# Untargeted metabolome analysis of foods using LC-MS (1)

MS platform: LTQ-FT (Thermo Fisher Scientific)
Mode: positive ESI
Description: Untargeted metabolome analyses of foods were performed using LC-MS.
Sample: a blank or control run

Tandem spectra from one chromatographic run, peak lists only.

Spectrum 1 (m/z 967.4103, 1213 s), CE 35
TALL: 608.717 910.338

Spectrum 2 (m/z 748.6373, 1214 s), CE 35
TALL: 730.212
MEDIUM: 359.741 447.146 579.590 704.888 730.870 739.354
SHORT: 721.875

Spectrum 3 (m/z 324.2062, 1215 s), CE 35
TALL: 268.168
SHORT: 212.188

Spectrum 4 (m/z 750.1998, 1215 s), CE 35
TALL: 703.764

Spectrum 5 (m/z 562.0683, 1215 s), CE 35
TALL: 428.213 525.766 534.239
MEDIUM: 162.144 403.199 405.475 464.568 476.181

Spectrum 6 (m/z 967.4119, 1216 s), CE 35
TALL: 499.826
MEDIUM: 930.850 949.573 950.557 956.457 959.118

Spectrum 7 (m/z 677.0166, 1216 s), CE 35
TALL: 402.216 636.998 645.548 658.710 659.416
MEDIUM: 362.125 598.115 640.984 656.148 674.920

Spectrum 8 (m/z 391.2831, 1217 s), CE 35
TALL: 279.983 360.083
MEDIUM: 166.961 261.073 278.840 347.126 383.155

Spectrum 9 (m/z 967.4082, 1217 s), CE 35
TALL: 455.354 875.822 904.984 939.004

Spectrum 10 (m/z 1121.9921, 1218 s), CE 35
TALL: 990.054
MEDIUM: 777.892 790.077 878.017 890.112
SHORT: 566.295 646.052 666.268 766.343 991.091

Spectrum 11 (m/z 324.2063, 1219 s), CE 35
TALL: 268.137

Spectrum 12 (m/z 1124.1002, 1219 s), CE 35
TALL: 415.552 617.387 771.267

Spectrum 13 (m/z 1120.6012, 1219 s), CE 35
TALL: 983.844
MEDIUM: 373.935 678.244 778.143 990.410

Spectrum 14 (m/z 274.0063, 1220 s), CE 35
TALL: 217.222
MEDIUM: 172.010 173.165 186.955 211.135 229.241 230.025 231.214 250.935 255.169

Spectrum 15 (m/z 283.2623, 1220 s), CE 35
TALL: 241.025 247.244 265.262
MEDIUM: 149.044 208.833 211.072 241.881
SHORT: 177.014 253.071 266.950

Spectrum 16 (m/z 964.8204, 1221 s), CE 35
TALL: 659.068 946.925
MEDIUM: 920.813 946.135

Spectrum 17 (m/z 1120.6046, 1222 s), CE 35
TALL: 987.906

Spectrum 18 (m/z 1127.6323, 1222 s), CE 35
TALL: 516.807 1055.690
MEDIUM: 320.249 462.936 544.964 985.310 1109.111

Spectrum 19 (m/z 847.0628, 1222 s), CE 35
TALL: 684.295 766.938 783.512
MEDIUM: 281.136 441.532 791.511

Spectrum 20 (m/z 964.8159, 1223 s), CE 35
TALL: 323.471

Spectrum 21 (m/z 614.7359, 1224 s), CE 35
TALL: 208.922
MEDIUM: 357.294 578.908

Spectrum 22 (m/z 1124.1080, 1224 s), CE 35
TALL: 779.939 990.759 991.945
MEDIUM: 666.898 694.543 892.375

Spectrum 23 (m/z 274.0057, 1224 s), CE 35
TALL: 232.984 255.110 256.092
MEDIUM: 133.103 149.027 157.166 191.235 221.762 228.043 246.097

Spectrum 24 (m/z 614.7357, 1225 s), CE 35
TALL: 456.992 597.530
MEDIUM: 295.100 373.203

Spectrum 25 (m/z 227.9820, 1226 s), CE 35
TALL: 186.896
SHORT: 169.129 183.222 191.212

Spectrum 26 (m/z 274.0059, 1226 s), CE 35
TALL: 163.147 255.254
MEDIUM: 149.187 171.033 184.996 229.838 233.241 246.030 253.311 256.173

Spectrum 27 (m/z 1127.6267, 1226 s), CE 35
TALL: 686.903 1009.770
MEDIUM: 944.265

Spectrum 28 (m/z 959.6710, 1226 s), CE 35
TALL: 447.110 524.805
MEDIUM: 633.979 682.671 915.484

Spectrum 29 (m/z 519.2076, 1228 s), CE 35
TALL: 416.442 500.830

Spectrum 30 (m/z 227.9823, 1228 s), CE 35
TALL: 187.027
SHORT: 192.985 200.210 209.183 210.167 212.091

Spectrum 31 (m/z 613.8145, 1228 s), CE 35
TALL: 592.748 596.287
MEDIUM: 356.326 512.142 566.874 577.906 582.329
SHORT: 570.714 595.241

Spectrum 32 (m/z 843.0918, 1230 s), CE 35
TALL: 810.552
MEDIUM: 604.444 762.654 815.748

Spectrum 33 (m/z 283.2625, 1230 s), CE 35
TALL: 265.224
MEDIUM: 241.183 241.992 247.225
SHORT: 123.030 135.023 149.055 236.985 239.139 255.199

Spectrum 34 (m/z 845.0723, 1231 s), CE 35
TALL: 652.961 757.077
MEDIUM: 827.031

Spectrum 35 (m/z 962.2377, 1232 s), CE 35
TALL: 921.579
MEDIUM: 867.605 882.801

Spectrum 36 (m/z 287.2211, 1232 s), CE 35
TALL: 182.045 224.960 229.115
MEDIUM: 177.013

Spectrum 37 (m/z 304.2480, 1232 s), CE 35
TALL: 286.875
MEDIUM: 258.854 262.846
SHORT: 219.895

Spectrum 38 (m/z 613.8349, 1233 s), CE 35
TALL: 541.969 556.338 604.915
MEDIUM: 222.753 268.050 568.493

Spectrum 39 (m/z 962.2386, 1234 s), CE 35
TALL: 434.495 954.550

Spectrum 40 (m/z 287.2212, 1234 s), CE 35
TALL: 269.138
MEDIUM: 120.871 157.045 163.175 199.152 225.284 241.172 243.125 245.966 259.189

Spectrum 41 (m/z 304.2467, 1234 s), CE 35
TALL: 286.947
MEDIUM: 199.091 262.857 280.881
SHORT: 261.074 285.828

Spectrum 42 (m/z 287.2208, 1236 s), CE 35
TALL: 188.835 199.073 269.096
MEDIUM: 124.967 169.199 182.900 225.084 245.097 245.904
SHORT: 241.865

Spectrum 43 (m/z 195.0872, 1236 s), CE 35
TALL: 137.914
MEDIUM: 177.026
SHORT: 133.103 135.045 149.144

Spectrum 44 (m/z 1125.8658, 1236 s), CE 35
TALL: 796.569

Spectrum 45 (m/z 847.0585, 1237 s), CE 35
TALL: 825.417
MEDIUM: 710.051 738.012 837.618

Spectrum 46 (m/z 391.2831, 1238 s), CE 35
TALL: 149.035 278.797 279.900
MEDIUM: 150.071 166.922 291.003 347.284 374.655
SHORT: 283.226 328.207

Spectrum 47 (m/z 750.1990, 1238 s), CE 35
TALL: 640.257 727.042 731.878 732.806
MEDIUM: 714.381 735.700

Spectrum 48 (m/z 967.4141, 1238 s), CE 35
TALL: 927.983
MEDIUM: 850.624 907.485
SHORT: 921.765

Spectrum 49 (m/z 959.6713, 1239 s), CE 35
TALL: 624.876
MEDIUM: 916.642

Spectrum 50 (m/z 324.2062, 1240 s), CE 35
TALL: 268.159

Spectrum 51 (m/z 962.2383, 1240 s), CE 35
TALL: 919.265
MEDIUM: 312.451 762.812

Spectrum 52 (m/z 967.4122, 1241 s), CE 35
TALL: 474.639 874.592

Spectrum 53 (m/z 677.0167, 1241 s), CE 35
TALL: 351.806
MEDIUM: 249.592 399.616 658.875

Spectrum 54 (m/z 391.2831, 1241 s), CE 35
TALL: 148.986 280.061 375.135
MEDIUM: 150.086 166.987 167.989 336.879 350.731 374.343 376.226

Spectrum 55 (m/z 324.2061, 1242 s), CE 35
TALL: 268.222
SHORT: 212.058

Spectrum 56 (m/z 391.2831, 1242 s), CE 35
TALL: 149.084 212.990 261.749 279.112 374.054
MEDIUM: 149.999 167.835 252.044 279.978 328.810

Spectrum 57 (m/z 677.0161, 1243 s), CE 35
TALL: 630.740 659.958
MEDIUM: 366.408

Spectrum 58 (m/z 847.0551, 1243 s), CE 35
TALL: 675.107
MEDIUM: 711.558 777.819 821.674

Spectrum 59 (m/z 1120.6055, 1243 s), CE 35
TALL: 778.510
MEDIUM: 357.246 865.224
SHORT: 658.332

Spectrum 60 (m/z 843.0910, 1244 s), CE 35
TALL: 696.764 824.715
MEDIUM: 639.763
